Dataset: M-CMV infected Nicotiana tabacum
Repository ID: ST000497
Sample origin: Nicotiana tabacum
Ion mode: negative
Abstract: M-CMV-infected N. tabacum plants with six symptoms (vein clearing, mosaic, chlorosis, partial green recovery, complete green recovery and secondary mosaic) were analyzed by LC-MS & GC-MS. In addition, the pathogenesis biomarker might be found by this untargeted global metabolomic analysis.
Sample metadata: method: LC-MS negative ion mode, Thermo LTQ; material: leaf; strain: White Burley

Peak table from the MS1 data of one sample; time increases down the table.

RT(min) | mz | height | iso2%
4.90 | 491.3 | 1.0e3 | -
4.90 | 349.1 | 9.8e2 | -
4.91 | 144.2 | 4.4e3 | -
4.91 | 381.2 | 3.7e3 | -
4.91 | 315.3 | 3.5e3 | -
4.91 | 697.0 | 3.5e3 | -
4.91 | 699.2 | 2.1e3 | -
4.91 | 357.4 | 1.6e3 | -
4.91 | 453.3 | 1.3e3 | -
4.91 | 501.4 | 1.2e3 | -
4.91 | 689.2 | 1.1e3 | -
4.91 | 110.1 | 1.0e3 | -
4.91 | 703.5 | 8.6e2 | -
4.91 | 502.4 | 8.3e2 | -
4.91 | 379.2 | 8.0e2 | -
4.91 | 449.4 | 7.1e2 | -
4.92 | 607.4 | 2.1e3 | -
4.92 | 689.5 | 1.3e3 | -
4.92 | 705.1 | 9.0e2 | -
4.92 | 655.5 | 8.7e2 | -
4.93 | 201.2 | 4.1e3 | -
4.93 | 872.8 | 2.0e3 | -
4.93 | 870.5 | 1.9e3 | -
4.93 | 403.2 | 1.3e3 | -
4.93 | 758.7 | 1.2e3 | -
4.93 | 440.4 | 1.1e3 | -
4.93 | 822.5 | 7.6e2 | -
4.93 | 657.3 | 7.5e2 | -
4.94 | 307.3 | 3.9e3 | -
4.94 | 801.4 | 3.4e3 | 27
4.94 | 373.0 | 2.8e3 | -
4.94 | 86.2 | 2.1e3 | -
4.94 | 503.4 | 2.0e3 | -
4.94 | 874.6 | 1.0e3 | -
4.94 | 335.3 | 9.9e2 | -
4.94 | 687.5 | 9.4e2 | -
4.94 | 648.8 | 7.3e2 | -
4.94 | 431.2 | 7.2e2 | -
4.94 | 435.1 | 1.7e3 | -
4.94 | 321.2 | 1.6e3 | -
4.94 | 386.6 | 1.2e3 | -
4.94 | 791.6 | 1.1e3 | -
4.94 | 713.3 | 1.0e3 | -
4.94 | 428.7 | 8.7e2 | -
4.94 | 634.2 | 7.8e2 | -
4.94 | 267.4 | 7.5e2 | -
4.94 | 915.7 | 7.3e2 | -
4.94 | 296.4 | 7.2e2 | -
4.95 | 356.5 | 2.8e3 | -
4.95 | 714.7 | 1.4e3 | -
4.95 | 336.4 | 1.1e3 | -
4.95 | 388.8 | 1.0e3 | -
4.95 | 354.2 | 9.0e2 | -
4.95 | 392.2 | 7.6e2 | -
4.95 | 542.6 | 7.5e2 | -
4.96 | 287.2 | 5.2e3 | -
4.96 | 715.3 | 4.2e3 | -
4.96 | 238.3 | 1.9e3 | -
4.96 | 411.4 | 1.4e3 | -
4.96 | 813.5 | 1.2e3 | -
4.96 | 731.5 | 1.2e3 | -
4.96 | 943.6 | 1.1e3 | -
4.96 | 721.2 | 9.1e2 | -
4.96 | 586.6 | 7.4e2 | -
4.97 | 370.7 | 2.0e3 | -
4.97 | 94.1 | 1.9e3 | -
4.97 | 581.1 | 9.1e2 | -
4.97 | 82.0 | 8.7e2 | -
4.97 | 688.7 | 7.9e2 | -
4.97 | 525.0 | 7.5e2 | -
4.98 | 591.1 | 1.4e3 | -
4.98 | 627.4 | 1.0e3 | -
4.98 | 350.4 | 9.6e2 | -
4.98 | 395.3 | 9.5e2 | -
4.98 | 320.3 | 9.2e2 | -
4.98 | 609.4 | 8.8e2 | -
4.98 | 228.9 | 5.9e3 | -
4.98 | 252.1 | 1.3e3 | -
4.98 | 519.3 | 1.2e3 | -
4.98 | 374.1 | 1.1e3 | -
4.98 | 649.5 | 9.8e2 | -
4.98 | 964.3 | 9.6e2 | -
4.98 | 670.9 | 9.3e2 | -
4.98 | 140.1 | 8.7e2 | -
4.98 | 356.1 | 8.2e2 | -
4.98 | 785.7 | 8.0e2 | -
4.99 | 307.1 | 3.6e3 | -
4.99 | 136.1 | 2.4e3 | -
4.99 | 236.3 | 1.9e3 | -
4.99 | 497.3 | 1.8e3 | -
4.99 | 303.1 | 1.6e3 | -
4.99 | 963.0 | 1.5e3 | -
4.99 | 518.6 | 1.0e3 | -
4.99 | 412.4 | 1.0e3 | -
4.99 | 861.1 | 9.9e2 | -
4.99 | 887.2 | 9.8e2 | -
4.99 | 706.5 | 9.4e2 | -
4.99 | 791.4 | 8.3e2 | -
4.99 | 901.2 | 8.1e2 | -
5.00 | 372.7 | 2.9e3 | -
5.00 | 258.9 | 1.5e3 | -
5.00 | 595.4 | 1.4e3 | -
5.00 | 905.7 | 1.1e3 | -
5.00 | 914.7 | 1.0e3 | -
5.00 | 354.6 | 9.1e2 | -
5.00 | 744.8 | 9.1e2 | -
5.00 | 743.6 | 7.7e2 | -
5.01 | 323.3 | 5.8e3 | -
5.01 | 384.6 | 1.3e3 | -
5.01 | 204.3 | 9.9e2 | -
5.01 | 835.4 | 7.5e2 | -
5.01 | 383.0 | 2.2e3 | -
5.01 | 699.6 | 9.6e2 | -
5.01 | 793.6 | 8.6e2 | -
5.01 | 713.4 | 8.2e2 | -
5.01 | 852.5 | 8.2e2 | -
5.01 | 726.5 | 8.1e2 | -
5.01 | 520.5 | 8.0e2 | -
5.02 | 364.8 | 2.8e3 | -
5.02 | 528.5 | 1.1e3 | -
5.02 | 712.4 | 1.0e3 | -
5.02 | 650.8 | 9.6e2 | -
5.02 | 646.8 | 9.5e2 | -
5.02 | 772.5 | 9.4e2 | -
5.02 | 671.6 | 9.0e2 | -
5.02 | 682.7 | 8.9e2 | -
5.02 | 588.8 | 8.7e2 | -
5.02 | 272.4 | 8.6e2 | -
5.02 | 801.3 | 8.2e2 | -
5.02 | 176.1 | 8.1e2 | -
5.02 | 467.4 | 7.9e2 | -
5.03 | 160.2 | 2.2e3 | -
5.03 | 330.4 | 1.9e3 | -
5.03 | 527.5 | 1.8e3 | -
5.03 | 583.4 | 1.2e3 | -
5.03 | 665.4 | 1.2e3 | -
5.03 | 649.4 | 1.2e3 | -
5.03 | 971.6 | 1.0e3 | -
5.03 | 680.9 | 9.8e2 | -
5.03 | 541.4 | 9.7e2 | -
5.03 | 218.2 | 8.4e2 | -
5.03 | 858.7 | 7.5e2 | -
5.04 | 221.1 | 5.0e3 | -
5.04 | 273.1 | 3.2e3 | -
5.04 | 235.1 | 2.6e3 | -
5.04 | 222.2 | 1.4e3 | -
5.04 | 446.4 | 1.4e3 | -
5.04 | 663.3 | 1.3e3 | -
5.04 | 387.0 | 1.3e3 | -
5.04 | 398.5 | 1.1e3 | -
5.04 | 491.3 | 1.0e3 | -
5.04 | 210.1 | 1.0e3 | -
5.04 | 730.5 | 9.4e2 | -
5.04 | 443.1 | 9.3e2 | -
5.04 | 729.5 | 8.2e2 | -
5.04 | 771.4 | 8.0e2 | -
5.04 | 807.5 | 7.6e2 | -
5.05 | 697.0 | 6.0e3 | -
5.05 | 475.0 | 4.8e3 | -
5.05 | 707.4 | 4.1e3 | -
5.05 | 412.9 | 3.4e3 | -
5.05 | 239.1 | 3.3e3 | -
5.05 | 380.4 | 1.6e3 | -
5.05 | 393.3 | 1.6e3 | -
5.05 | 696.4 | 1.6e3 | -
5.05 | 603.4 | 1.6e3 | -
5.05 | 705.2 | 1.1e3 | -
5.05 | 421.2 | 1.1e3 | -
5.05 | 557.4 | 1.0e3 | -
5.05 | 379.2 | 9.8e2 | -
5.05 | 500.6 | 8.2e2 | -
5.05 | 585.4 | 8.2e2 | -
5.05 | 376.3 | 8.0e2 | -
5.05 | 474.7 | 3.6e3 | -
5.05 | 629.4 | 3.4e3 | 24
5.05 | 96.1 | 1.5e3 | -
5.05 | 604.4 | 1.3e3 | -
5.05 | 286.4 | 1.1e3 | -
5.05 | 742.6 | 9.7e2 | -
5.05 | 349.3 | 8.8e2 | -
5.05 | 456.8 | 8.5e2 | -
5.05 | 416.3 | 8.4e2 | -
5.05 | 611.4 | 7.9e2 | -
5.06 | 287.2 | 4.2e3 | -
5.06 | 282.5 | 1.5e3 | -
5.06 | 713.1 | 1.2e3 | -
5.06 | 633.1 | 1.1e3 | -
5.06 | 460.5 | 7.1e2 | -
5.07 | 523.3 | 4.8e3 | -
5.07 | 799.1 | 1.9e3 | -
5.07 | 377.3 | 1.5e3 | -
5.07 | 666.5 | 1.4e3 | -
5.07 | 628.6 | 1.1e3 | -
5.07 | 695.2 | 1.0e3 | -
5.07 | 412.4 | 9.5e2 | -
5.07 | 820.9 | 8.8e2 | -
5.07 | 597.4 | 7.9e2 | -
5.08 | 280.3 | 4.1e3 | -
5.08 | 409.2 | 3.5e3 | -
5.08 | 461.4 | 1.3e3 | -
